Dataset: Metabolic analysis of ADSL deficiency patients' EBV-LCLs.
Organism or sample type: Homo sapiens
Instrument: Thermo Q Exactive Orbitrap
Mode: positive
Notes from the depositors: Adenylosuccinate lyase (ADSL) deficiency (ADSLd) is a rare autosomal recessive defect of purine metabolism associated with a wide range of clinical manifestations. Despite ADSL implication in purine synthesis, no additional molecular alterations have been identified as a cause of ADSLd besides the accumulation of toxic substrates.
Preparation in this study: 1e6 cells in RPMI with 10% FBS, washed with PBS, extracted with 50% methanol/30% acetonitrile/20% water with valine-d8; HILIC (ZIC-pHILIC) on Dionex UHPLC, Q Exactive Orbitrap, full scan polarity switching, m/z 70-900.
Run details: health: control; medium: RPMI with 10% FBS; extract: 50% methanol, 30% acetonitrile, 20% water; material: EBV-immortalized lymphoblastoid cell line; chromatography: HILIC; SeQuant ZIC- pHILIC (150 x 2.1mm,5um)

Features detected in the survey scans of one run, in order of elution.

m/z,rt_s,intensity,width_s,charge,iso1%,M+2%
232.137,396,3.3e5,12,-,-,-
333.056,396,3.0e5,15,-,-,-
157.094,396,1.5e5,11,-,-,-
81.045,397,1.0e6,43,-,-,-
156.102,399,4.1e5,26,-,-,-
154.026,399,2.1e5,20,-,-,-
311.074,400,2.4e5,15,-,-,-
215.094,400,2.3e5,5,-,-,-
194.048,401,1.1e6,21,-,-,-
309.148,401,9.1e5,21,-,-,-
82.053,401,6.0e5,404,-,-,-
306.181,401,1.8e5,9,-,-,-
83.062,401,1.5e5,10,-,-,-
217.993,404,1.6e5,9,-,-,-
304.300,405,5.0e5,4,-,-,-
720.019,405,4.5e5,19,-,-,-
228.269,405,4.5e5,6,-,-,-
198.011,405,4.2e5,5,-,-,-
239.149,405,3.6e5,6,-,-,-
166.086,405,3.6e5,6,-,-,-
225.135,405,3.6e5,6,-,-,-
300.202,405,3.5e5,5,-,-,-
292.035,405,3.5e5,13,-,-,-
208.108,405,3.4e5,6,-,-,-
213.123,405,3.4e5,6,-,-,-
370.164,405,3.1e5,14,-,-,-
185.129,405,3.1e5,5,-,-,-
139.018,405,2.9e5,5,-,-,-
526.431,405,2.8e5,6,-,-,-
199.108,405,2.6e5,25,-,-,-
94.065,405,2.0e5,9,-,-,-
253.970,405,1.9e5,13,-,-,-
496.421,405,1.9e5,8,-,-,-
101.107,405,1.8e5,10,-,-,-
512.415,405,1.8e5,8,-,-,-
450.047,405,1.8e5,5,-,-,-
229.155,405,1.8e5,5,-,-,-
185.092,405,1.7e5,14,-,-,-
144.102,405,1.6e5,8,-,-,-
196.011,405,9.6e4,5,-,-,-
251.185,406,5.1e5,215,-,-,-
306.081,406,3.2e5,11,-,-,-
213.094,406,2.8e5,34,-,-,-
452.394,406,2.6e5,107,-,-,-
275.952,406,1.8e5,16,-,-,-
82.945,406,1.4e5,10,-,-,-
244.129,406,9.1e4,9,-,-,-
90.091,407,1.1e6,16,-,-,-
125.084,407,1.3e5,19,-,-,-
148.087,409,2.6e5,41,-,-,-
495.063,409,1.6e5,11,-,-,-
607.060,409,1.5e5,13,-,-,-
351.991,409,1.2e5,13,-,-,-
284.099,410,8.2e5,15,-,-,-
338.050,410,4.8e5,16,-,-,-
497.060,410,3.7e5,16,-,-,-
393.050,410,2.3e5,14,-,-,-
285.047,410,1.9e5,16,-,-,-
554.057,410,1.7e5,11,1,40,-
177.043,410,1.4e5,16,-,-,-
660.063,410,1.4e5,13,-,-,-
610.183,410,1.2e5,55,-,-,-
166.111,410,9.8e4,11,-,-,-
215.125,411,3.6e5,26,-,-,-
503.051,411,2.2e5,11,-,-,-
552.060,411,1.9e5,11,-,-,-
714.027,411,1.7e5,13,-,-,-
609.056,411,1.2e5,10,-,-,-
287.044,411,1.1e5,13,-,-,-
395.047,411,8.9e4,10,-,-,-
656.069,411,8.6e4,9,-,-,-
499.057,412,4.9e5,16,-,-,-
501.054,412,4.3e5,18,-,-,-
444.056,412,4.0e5,14,-,-,-
718.021,412,3.6e5,20,-,-,-
716.025,412,3.5e5,18,-,-,-
722.015,412,1.9e5,16,-,-,-
658.067,412,1.4e5,15,-,-,-
160.108,412,1.4e5,20,-,-,-
662.059,412,1.0e5,14,-,-,-
152.057,414,5.0e5,16,-,-,-
446.054,414,4.3e5,16,-,-,-
707.075,414,4.1e5,16,-,-,-
448.051,414,3.8e5,15,-,-,-
721.054,414,3.0e5,15,-,-,-
336.053,414,2.4e5,16,-,-,-
391.053,414,1.7e5,14,-,-,-
605.062,414,1.6e5,16,-,-,-
553.058,414,1.1e5,14,-,-,-
255.101,415,5.6e5,19,-,-,-
340.047,415,3.5e5,18,-,-,-
179.041,415,1.5e5,13,-,-,-
442.059,415,1.2e5,11,-,-,-
551.061,415,1.2e5,6,-,-,-
174.076,415,9.8e4,20,-,-,-
285.102,415,9.7e4,10,-,-,-
124.076,415,9.0e4,10,-,-,-
342.044,416,1.6e5,14,-,-,-
283.050,416,8.8e4,14,-,-,-
212.087,417,3.4e5,14,-,-,-
